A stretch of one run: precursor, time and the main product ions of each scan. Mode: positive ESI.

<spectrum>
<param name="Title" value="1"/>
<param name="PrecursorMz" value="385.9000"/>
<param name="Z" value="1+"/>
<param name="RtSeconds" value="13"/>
<mz>80.9479 82.9458 90.9772 112.8969 114.8932 134.0199 191.0403 191.0768 192.0457 219.0861</mz>
<intensity>63.3 18.2 4.8 12.3 33.2 6.5 100.0 57.0 5.2 19.0</intensity>
</spectrum>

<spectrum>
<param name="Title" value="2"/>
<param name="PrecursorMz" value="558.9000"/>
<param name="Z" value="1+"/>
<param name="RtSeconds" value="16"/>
<mz>80.9479 82.9449 96.9217 112.8956 114.8930 191.0403 196.8650 198.8653 256.8200 403.0075</mz>
<intensity>100.0 44.2 50.8 90.4 32.7 24.0 16.5 20.2 22.8 52.6</intensity>
</spectrum>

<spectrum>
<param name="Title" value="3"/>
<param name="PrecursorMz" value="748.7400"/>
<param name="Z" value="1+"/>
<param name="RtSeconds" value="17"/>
<mz>80.9479 82.9448 96.9217 98.9189 112.8956 114.8931 191.0401 403.0072 418.9890 460.9659</mz>
<intensity>43.2 12.2 100.0 38.3 91.5 34.9 20.5 29.4 9.2 15.3</intensity>
</spectrum>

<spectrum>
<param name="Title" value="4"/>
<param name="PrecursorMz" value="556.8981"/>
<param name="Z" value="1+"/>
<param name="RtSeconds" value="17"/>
<mz>80.9479 82.9449 96.9217 198.8622 256.8202 403.0073 404.0096 460.9661 462.9631 520.9218</mz>
<intensity>35.1 13.4 14.4 7.1 8.0 100.0 13.5 24.4 17.6 8.6</intensity>
</spectrum>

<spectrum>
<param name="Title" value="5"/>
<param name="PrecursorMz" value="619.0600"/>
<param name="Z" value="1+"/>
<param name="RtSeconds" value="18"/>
<mz>80.9479 82.9449 96.9217 98.9189 112.8956 114.8931 164.9304 381.0237 403.0073 404.0104</mz>
<intensity>24.7 9.9 36.6 10.6 20.0 7.8 10.7 11.4 100.0 13.0</intensity>
</spectrum>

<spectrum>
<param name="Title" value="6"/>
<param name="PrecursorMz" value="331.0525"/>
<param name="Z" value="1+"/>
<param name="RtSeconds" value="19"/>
<mz>80.9479 82.9450 96.9217 98.9189 164.9303 225.0542 243.0647 287.0541 305.0645 331.0528</mz>
<intensity>8.5 6.3 20.1 10.3 4.2 8.5 10.4 14.4 5.6 100.0</intensity>
</spectrum>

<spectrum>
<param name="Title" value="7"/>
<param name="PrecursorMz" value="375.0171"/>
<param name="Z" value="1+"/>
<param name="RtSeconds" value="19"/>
<mz>80.9479 82.9449 135.0029 140.9036 196.8650 198.8625 200.8593 285.0214 303.0318 375.0166</mz>
<intensity>51.1 11.1 9.9 3.6 6.1 4.2 2.7 8.8 6.7 100.0</intensity>
</spectrum>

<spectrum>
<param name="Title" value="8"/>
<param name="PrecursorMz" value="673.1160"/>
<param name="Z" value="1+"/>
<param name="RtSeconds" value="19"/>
<mz>199.9907 204.0243 279.0555 315.0788 316.0821 337.0612 338.0642 381.0254 382.0277 673.1146</mz>
<intensity>7.9 9.3 5.2 67.7 8.5 100.0 13.6 36.9 4.4 4.7</intensity>
</spectrum>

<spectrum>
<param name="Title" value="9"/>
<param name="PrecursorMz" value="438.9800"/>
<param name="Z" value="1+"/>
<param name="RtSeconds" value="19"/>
<mz>62.9820 80.9479 96.9217 135.0027 154.9690 160.0605 199.9906 381.0251 403.0074 404.0103</mz>
<intensity>3.8 4.4 2.3 2.4 5.7 3.1 4.3 13.4 100.0 12.2</intensity>
</spectrum>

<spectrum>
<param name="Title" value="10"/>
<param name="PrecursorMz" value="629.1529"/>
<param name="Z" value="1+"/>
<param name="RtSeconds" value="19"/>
<mz>203.0766 204.0243 247.0658 279.0555 315.0787 337.0610 338.0642</mz>
<intensity>3.0 6.8 2.5 3.5 15.0 100.0 13.6</intensity>
</spectrum>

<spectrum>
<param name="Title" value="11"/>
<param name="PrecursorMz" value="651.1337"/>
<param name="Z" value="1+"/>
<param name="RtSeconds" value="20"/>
<mz>182.0422 199.9906 269.0478 287.0580 315.0789 316.0823 359.0433 360.0467</mz>
<intensity>2.7 2.1 5.7 2.9 100.0 12.9 46.8 5.9</intensity>
</spectrum>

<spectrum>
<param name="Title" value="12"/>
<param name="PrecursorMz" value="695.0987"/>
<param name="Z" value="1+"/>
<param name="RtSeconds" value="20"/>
<mz>199.9906 204.0242 269.0480 287.0583 315.0794 337.0612 359.0435 360.0472 403.0075 695.0994</mz>
<intensity>8.5 13.3 23.0 8.5 65.3 59.0 100.0 10.5 27.7 12.0</intensity>
</spectrum>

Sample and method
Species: Homo sapiens
Instrument: Q Exactive
Preparation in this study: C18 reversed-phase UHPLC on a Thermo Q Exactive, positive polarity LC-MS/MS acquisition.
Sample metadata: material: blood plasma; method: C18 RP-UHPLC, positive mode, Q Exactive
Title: ONR HumanStudy
Keywords: Sleep
